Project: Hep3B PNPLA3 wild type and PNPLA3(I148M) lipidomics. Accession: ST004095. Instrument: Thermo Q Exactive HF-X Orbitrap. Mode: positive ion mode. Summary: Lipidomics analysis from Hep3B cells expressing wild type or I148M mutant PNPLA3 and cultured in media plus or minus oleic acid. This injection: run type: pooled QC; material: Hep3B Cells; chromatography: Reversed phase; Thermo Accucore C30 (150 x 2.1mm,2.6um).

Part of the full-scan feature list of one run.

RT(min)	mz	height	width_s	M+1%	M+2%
2.68	380.3368	1.8e6	13	26	-
2.68	363.3101	1.2e6	13	26	-
2.70	551.3808	7.5e6	9	28	6
2.70	681.3426	7.1e5	20	20	-
2.70	567.3555	5.9e5	9	47	-
2.71	544.3371	2.3e6	9	24	-
2.73	336.3105	9.9e5	11	-	-
2.73	760.5783	6.0e5	64	-	-
2.74	628.4992	1.4e6	81	36	-
2.74	360.3621	1.2e6	13	30	-
2.74	672.5252	1.1e6	91	-	-
2.74	486.3456	1.1e6	8	-	-
2.74	509.3340	7.7e5	7	-	-
2.74	319.2840	6.9e5	11	-	-
2.77	330.3000	6.5e5	12	23	-
2.77	297.2403	6.0e5	13	-	-
2.84	420.3319	9.6e5	14	23	-
2.87	376.2632	1.0e6	10	31	-
2.89	654.3317	2.0e6	9	37	9
2.89	637.3052	1.8e6	8	38	9
2.93	352.3207	8.3e5	17	25	-
3.01	480.3449	2.1e6	12	26	-
3.09	408.2930	3.6e6	10	27	4
3.11	470.2149	1.3e6	11	27	48
3.15	482.3609	1.8e6	13	27	-
3.17	510.3557	6.2e6	12	28	5
3.22	468.3086	6.0e5	7	25	-
3.25	358.3679	1.2e6	12	25	-
3.31	536.3711	7.2e5	14	30	6
3.41	554.1761	2.0e6	7	51	35
3.41	371.1012	1.3e6	7	30	18
3.55	369.3839	9.5e5	11	26	-
3.63	430.3892	8.7e5	6	26	-
3.65	716.5516	9.1e5	74	-	-
3.70	672.5256	1.6e6	21	38	7
3.74	374.3629	6.6e5	11	27	-
3.76	628.4995	2.2e6	22	34	8
3.77	353.2662	6.0e5	6	26	-
3.79	651.4425	1.1e6	26	-	-
3.79	428.3730	1.1e6	9	28	-
3.82	584.4733	2.9e6	19	36	8
3.82	398.3742	7.5e5	15	27	-
3.83	650.4390	2.9e6	26	-	-
3.83	376.3184	2.3e6	14	24	-
3.83	354.3365	1.7e6	9	24	-
3.88	540.4470	3.7e6	17	35	6
3.95	496.4207	3.6e6	15	27	-
3.95	676.4547	2.1e6	19	-	-
3.95	562.3267	7.3e5	10	29	-
3.97	336.3258	9.3e5	15	31	-
3.97	352.2457	6.5e5	23	-	-
4.00	379.2816	4.2e6	9	24	-
4.00	743.5604	1.5e6	7	51	14
4.00	504.3061	1.4e6	6	28	-
4.00	341.3050	1.1e6	7	18	-
4.00	357.2996	8.0e5	7	-	-
4.00	738.6056	7.9e5	6	47	-
4.00	339.2892	7.1e5	8	22	-
4.00	761.5735	6.5e5	9	40	-
4.00	265.2524	5.8e5	7	15	-
4.01	452.3943	2.6e6	15	27	-
4.01	677.4580	8.4e5	20	23	-
4.03	550.3867	5.4e6	13	31	7
4.08	408.3682	1.8e6	14	25	-
4.09	391.3414	9.1e5	14	25	-
4.13	508.3399	1.1e6	8	27	-
4.17	364.3419	7.8e5	13	22	-
4.33	533.2798	6.7e5	13	39	9
4.46	430.3640	3.6e6	13	23	4
4.46	228.1959	2.2e6	13	12	-
4.46	226.1802	1.7e6	13	16	-
4.46	408.3084	1.6e6	14	27	-
4.46	431.3844	1.2e6	13	25	4
4.46	209.1537	7.3e5	14	15	-
4.71	508.3763	9.5e5	20	28	-
4.74	466.3292	6.1e5	8	25	-
4.85	628.1946	2.3e6	7	57	45
4.88	510.3918	1.0e6	19	29	5
4.90	538.3867	1.8e6	15	32	6
4.93	430.3639	2.0e6	13	26	5
4.93	228.1958	1.9e6	12	15	-
4.93	244.1907	1.1e6	12	15	-
4.93	408.3082	9.2e5	8	25	-
4.93	226.1801	7.5e5	12	17	-
4.93	431.3844	7.3e5	13	26	-
5.05	725.6877	6.9e5	32	45	9
5.07	746.6629	1.9e6	21	-	-
5.14	747.6784	6.4e5	14	-	-
5.19	429.2104	1.1e6	12	23	7
5.25	284.2947	1.7e6	11	18	-
5.30	424.2549	6.9e5	10	26	-
5.36	719.6493	6.1e5	29	-	-
5.42	723.6010	4.1e6	32	48	13
5.42	739.5733	9.9e5	8	51	21
5.45	683.6084	1.5e6	35	51	-
5.45	718.6461	1.3e6	37	-	-
5.45	666.6012	8.8e5	32	28	-
5.48	745.6566	4.8e6	8	-	-
5.48	747.6783	7.0e5	6	33	-
5.59	436.3418	6.7e6	16	26	-
5.59	435.3215	5.4e6	17	-	-
5.59	450.3574	2.3e6	17	27	-
5.59	464.3732	8.3e5	16	33	-
5.62	465.3404	1.1e6	16	-	-
5.64	490.3889	5.8e5	16	-	-
5.67	279.1589	2.3e6	13	19	-
5.67	436.3249	1.5e6	17	-	-
5.67	520.4359	1.2e6	15	-	-
5.69	819.5166	4.2e6	12	53	23
5.70	798.5874	8.1e6	12	54	16
5.70	209.0808	2.7e6	12	13	-
5.70	408.3106	6.5e5	11	26	-
5.72	438.3188	6.0e5	14	-	-
5.73	464.3368	3.2e6	16	-	-
5.86	393.2976	2.5e6	7	24	4
5.86	371.3155	8.6e5	11	25	-
5.92	578.4182	8.6e5	16	-	-
6.00	552.4025	1.9e6	17	28	-
6.16	745.6568	6.4e6	29	42	-
6.16	759.6723	8.0e5	27	32	-
6.16	739.5739	7.5e5	28	58	15
6.16	760.6917	6.0e5	28	54	22
6.17	723.6011	5.6e6	29	51	14
6.17	703.6286	4.0e6	33	32	8
6.17	665.5978	1.8e6	33	-	-
6.17	725.6878	1.6e6	30	-	-
6.19	699.6037	1.4e6	31	46	-
6.19	747.6780	7.8e5	29	-	-
6.20	926.6884	6.8e5	7	111	-
6.22	367.3359	1.0e6	8	26	-
6.22	726.6886	6.3e5	31	25	-
6.31	401.3414	1.0e6	7	28	-
6.35	702.2142	3.4e6	6	59	48
6.35	729.2248	1.0e6	6	57	43
6.37	955.7096	6.1e5	7	111	-
6.40	496.3403	5.4e6	3	-	-
6.40	786.6015	4.8e6	5	-	-
6.40	734.5687	4.1e6	4	-	-
6.40	776.5768	3.2e6	4	45	2
6.40	758.5701	3.0e6	4	-	-
6.40	570.4576	3.0e6	96	33	-
6.40	614.4838	2.7e6	101	-	-
6.40	524.3718	2.5e6	4	27	-
6.40	658.5101	2.2e6	114	-	-
6.40	746.5630	2.0e6	34	38	-
6.40	748.5466	1.7e6	7	-	-
6.40	746.5325	1.7e6	5	43	-
6.40	702.5368	1.6e6	78	44	-
6.40	527.4348	7.9e5	112	-	-
6.40	876.8021	7.4e5	5	59	-
6.40	902.8173	6.4e5	4	66	-
6.40	782.5694	6.1e5	6	-	-
6.40	804.6046	6.0e5	43	40	-
6.42	482.4051	1.9e6	297	28	5
6.42	290.2840	6.3e5	7	25	-
6.47	790.5888	7.0e5	264	49	15
6.47	740.5789	6.0e5	38	-	-
6.48	699.6036	1.8e6	79	49	-
6.48	666.6012	1.2e6	55	-	-
6.50	526.4314	2.6e6	303	-	-
6.50	759.6722	1.1e6	41	-	-
6.50	747.6764	9.9e5	19	32	-
6.50	984.7300	6.2e5	7	109	-
6.53	725.6876	1.6e6	35	49	-
6.54	739.5734	1.1e6	80	-	-
6.57	704.6336	1.7e6	76	21	-
6.57	312.3260	1.3e6	8	14	-
6.60	683.6570	1.2e6	77	-	-
6.62	703.6281	5.1e6	79	-	-
6.62	615.4871	8.7e5	82	-	-
6.71	494.3603	1.4e6	8	27	-
6.76	747.6752	6.6e5	5	-	-
6.80	701.1925	6.8e5	7	126	-
6.83	463.3533	1.3e6	26	37	-
6.83	859.6057	9.1e5	21	63	23
6.85	482.3241	1.1e6	36	30	6
6.86	538.4233	1.1e6	14	31	-
6.86	492.3683	6.2e5	34	35	-
7.03	441.2975	5.2e6	35	30	5
7.03	419.3155	5.1e6	38	30	5
7.03	729.6504	1.3e6	35	57	-
7.03	457.2714	1.2e6	33	-	-
7.03	464.3736	1.1e6	34	35	-
7.04	760.6920	8.1e5	51	-	-
7.04	352.2457	6.2e5	10	-	-
7.06	683.6084	2.2e6	78	48	-
7.06	747.6774	8.6e5	29	-	-
7.07	665.5978	2.4e6	79	-	-
7.07	718.6461	1.8e6	72	49	-
7.21	360.3235	1.0e6	9	22	-
7.23	338.3416	3.0e6	9	24	3
7.23	470.4204	1.3e6	10	31	-
7.23	492.4025	1.1e6	11	28	10
7.33	297.2788	1.3e6	6	19	-
7.36	344.2947	1.5e6	6	23	-
7.39	776.2323	2.1e6	5	75	57
7.39	803.2430	9.7e5	5	69	63
7.41	729.6504	1.0e6	33	49	17
7.44	867.5170	2.8e6	6	57	18
7.44	889.4991	1.6e6	7	52	14
7.44	760.6913	7.4e5	19	58	-
7.45	747.6765	7.0e5	7	-	-
7.53	745.6567	6.7e6	33	-	-
7.55	810.5278	1.7e6	13	52	18
7.55	606.4493	1.6e6	13	38	9
7.55	564.4025	1.1e6	7	31	-
7.56	311.2579	8.6e5	14	19	-
7.58	673.5282	2.1e6	14	39	11
7.62	814.5594	7.9e5	14	46	-
7.64	650.4757	1.3e6	16	41	9
7.68	538.3869	1.0e6	6	31	-
7.68	580.4339	6.7e5	12	41	-
7.70	860.5439	9.2e5	6	51	-
7.81	886.5594	1.2e6	7	55	15
7.85	836.5441	1.5e6	8	50	-
7.87	337.2737	6.2e5	9	24	-
8.10	661.5280	1.3e6	13	41	12
8.17	822.5645	9.1e5	15	53	-
8.22	385.2736	9.1e5	10	-	-
8.23	798.5641	2.3e6	21	49	-
8.23	886.5592	1.6e6	5	58	18
8.25	824.5798	1.0e6	37	-	-
8.30	853.5574	6.4e5	12	-	-
8.31	676.4913	1.7e6	44	42	10
8.33	812.5436	9.0e5	8	55	-
8.34	852.5539	9.7e5	13	-	-
8.37	719.5702	9.8e5	15	45	-
8.37	664.4909	8.1e5	15	-	-
8.37	800.5768	6.9e5	23	40	-
8.37	774.5641	6.0e5	18	-	-
8.39	776.5783	1.4e6	17	46	13
8.40	687.5434	9.3e5	22	40	-
8.49	850.2510	1.7e6	6	86	65
8.49	774.5042	7.6e5	13	46	-
8.49	877.2617	6.6e5	6	68	60
8.52	679.5748	1.4e6	23	48	-
8.54	448.3907	1.0e6	9	34	-
8.55	717.5539	2.5e6	11	38	-
8.55	429.3725	1.9e6	7	-	-
8.55	430.3796	1.7e6	8	31	-
8.55	469.3651	1.4e6	7	40	11
8.57	710.4752	1.6e6	7	44	-
8.61	431.3518	8.3e5	8	27	-
8.61	271.1515	7.4e5	164	-	-
8.64	888.5752	6.0e5	6	53	-
8.67	828.5536	1.7e6	15	57	-
8.69	795.5164	1.5e6	7	48	13
8.69	520.4335	8.4e5	9	37	-
8.71	812.5433	5.2e6	7	52	16
8.71	313.2734	2.5e6	7	19	-
8.71	817.4984	7.9e5	8	57	-
8.71	352.2455	6.5e5	15	-	-
8.72	568.4572	1.0e6	5	38	-
8.73	498.4513	1.1e6	8	29	-
8.73	595.4716	6.3e5	7	46	-
8.75	597.4878	1.2e6	5	36	-
8.75	1022.6620	7.8e5	9	59	26
8.75	640.5853	6.6e5	26	-	-
8.76	566.4541	2.0e6	18	37	-
8.76	874.5436	1.4e6	5	59	16
8.78	674.6194	8.5e5	26	-	-
8.80	657.5926	5.5e6	27	47	13
8.80	800.5196	2.4e6	17	52	-
8.80	639.5822	1.5e6	26	-	-
8.80	637.6239	1.3e6	26	51	-
8.81	854.5692	1.9e6	11	55	-
8.81	285.2422	6.2e5	12	23	-
8.84	738.5300	9.3e5	7	41	-
8.87	843.5139	6.9e6	9	55	16
8.87	859.4819	1.1e6	9	65	23
8.87	883.5327	9.8e5	6	59	22
8.87	712.5270	9.7e5	13	37	-
8.87	1659.0833	7.9e5	5	107	62
8.87	860.6101	7.9e5	5	44	-
8.87	649.5188	7.3e5	9	53	-
8.89	702.5063	4.6e6	15	45	-
8.89	900.5589	3.4e6	6	55	16
8.89	623.5027	2.6e6	6	52	11
8.89	803.5207	2.5e6	9	30	-
8.89	750.5640	2.4e6	8	53	-
8.89	865.4959	1.1e6	13	47	18
8.90	697.5250	5.8e6	7	42	10
8.90	878.5690	2.2e6	8	53	19
8.90	722.5328	1.2e6	15	-	-
8.93	782.4966	2.2e6	7	52	14
9.03	657.5924	4.5e6	25	49	13
9.03	764.5438	4.1e6	17	48	-
9.03	747.5168	1.7e6	17	41	11
9.03	639.5822	1.0e6	24	-	-
9.03	769.4995	9.0e5	16	42	-
9.03	772.5483	8.3e5	18	52	-
9.03	674.6194	6.4e5	21	-	-
9.04	311.2578	3.2e6	17	19	4
9.06	808.5123	1.2e6	9	46	-
9.06	679.5744	1.0e6	12	42	-
9.09	683.6084	2.2e6	88	57	-
9.10	706.4799	9.9e5	6	48	-
9.10	1153.7194	8.6e5	5	75	-
9.12	637.6243	1.1e6	19	51	-
9.13	690.5058	1.6e6	42	44	14
9.15	864.5743	1.1e6	8	48	-
9.18	814.5587	2.6e6	9	57	-
9.18	678.5752	9.2e5	15	-	-
9.18	595.4722	5.9e5	7	37	-
9.19	361.2733	1.1e6	8	26	-
9.19	716.4631	1.1e6	12	39	-
9.19	800.5786	8.4e5	16	41	-
9.19	797.5304	7.9e5	8	26	-
9.19	758.4722	6.4e5	7	-	-
9.21	824.5808	1.2e6	19	60	-
9.22	214.4021	6.2e5	18	-	-
9.25	659.5124	9.4e5	24	31	-
9.27	854.5687	7.7e6	11	52	18
9.28	840.5737	2.8e6	9	53	17
9.28	387.2890	1.4e6	8	26	-
9.28	634.4795	9.5e5	13	49	-
9.28	1010.6617	7.7e5	6	-	-
9.28	823.5472	6.6e5	8	-	-
9.30	827.5377	1.9e6	22	-	-
9.34	784.4870	1.4e6	9	48	-
9.34	710.0192	1.1e6	17	-	-
9.34	828.5426	6.5e5	14	-	-
9.36	900.5591	7.9e6	5	50	20
9.36	623.5027	5.5e6	6	49	12
9.36	883.5327	2.4e6	5	48	20
9.36	621.4868	1.2e6	7	43	-
9.36	905.5155	1.1e6	5	60	-
9.36	699.0884	1.1e6	17	-	-
9.37	790.5577	5.2e6	9	46	-
9.37	793.5569	4.0e6	14	30	-
9.37	826.5351	3.4e6	22	-	-
9.37	337.2733	3.1e6	11	21	-
9.37	773.5312	1.9e6	8	43	-
9.37	812.5227	1.4e6	6	38	34
9.37	717.5257	1.1e6	42	-	-
9.37	816.5732	8.7e5	11	59	-
9.37	1466.0206	6.6e5	10	86	-
9.39	880.5850	1.8e6	14	67	22
9.39	874.5570	1.2e6	12	50	-
9.39	724.4918	1.0e6	7	33	-
9.39	698.5565	9.5e5	8	40	-
9.39	795.5121	6.6e5	11	78	-
9.39	720.5369	6.1e5	10	46	-
9.39	1409.0405	6.1e5	12	-	-
9.40	705.4531	7.4e5	20	-	-
9.42	792.5534	7.9e6	14	-	-
9.42	662.4753	3.1e6	9	43	-
9.42	748.5532	1.7e6	33	53	-
9.43	931.5296	7.0e5	8	-	-
9.45	776.5193	5.2e6	14	43	-
9.45	704.4492	1.7e6	22	-	-
9.45	727.5715	1.1e6	13	-	-
9.46	926.5745	5.3e6	9	53	16
9.46	708.5327	7.3e5	19	-	-
9.48	649.5182	3.3e6	8	45	14
9.48	909.5473	1.4e6	8	56	21
9.48	1408.0367	7.8e5	13	-	-
9.48	682.4808	7.1e5	6	47	-
9.49	742.4775	1.8e6	23	50	-
9.49	794.4922	8.3e5	18	-	-
9.49	1434.0521	5.9e5	19	-	-
9.52	750.5068	3.9e6	8	49	-
9.52	708.4796	6.5e5	6	-	-
9.54	677.5588	3.6e6	11	42	-
9.54	566.4181	2.4e6	7	33	-
9.54	608.4643	1.9e6	13	43	-
9.54	623.5022	1.8e6	7	41	-
9.54	830.4981	1.4e6	8	60	-
9.55	524.5035	5.8e5	12	-	-
9.58	700.5269	1.2e6	14	-	-
9.58	679.5682	6.3e5	12	-	-
9.60	688.4911	8.1e6	8	39	13
9.60	547.4717	7.3e5	10	-	-
9.61	768.4929	1.9e6	20	-	-
9.61	730.5970	1.8e6	18	46	-
9.63	924.2692	1.1e6	6	81	84
9.63	818.5072	9.9e5	12	57	62
9.63	857.5133	8.6e5	8	-	-
9.63	736.5466	7.1e5	13	-	-
9.64	831.5724	5.3e6	17	-	-
9.64	774.5712	1.8e6	24	-	-
9.64	730.4767	1.3e6	8	-	-
9.64	856.5113	8.2e5	8	-	-
9.66	780.6380	8.8e5	12	-	-
9.66	726.5427	7.6e5	20	-	-
9.67	728.5218	7.4e6	67	44	-
9.67	1040.6721	1.5e6	8	69	22
9.67	743.5403	1.1e6	41	-	-
9.67	784.5670	6.3e5	13	-	-
9.67	812.5442	5.9e5	7	-	-
9.69	788.5219	4.2e6	9	51	14
9.69	881.5143	3.6e6	6	45	17
9.69	775.5755	8.3e5	26	-	-
9.69	1589.0642	7.1e5	6	113	55
9.69	650.5224	5.9e5	8	-	-
9.69	822.5284	5.9e5	9	-	-
9.70	1227.7565	3.9e6	9	65	34
9.70	1249.7386	2.1e6	7	61	32
9.70	730.4612	1.7e6	26	53	-
9.70	1735.0870	9.4e5	4	90	-
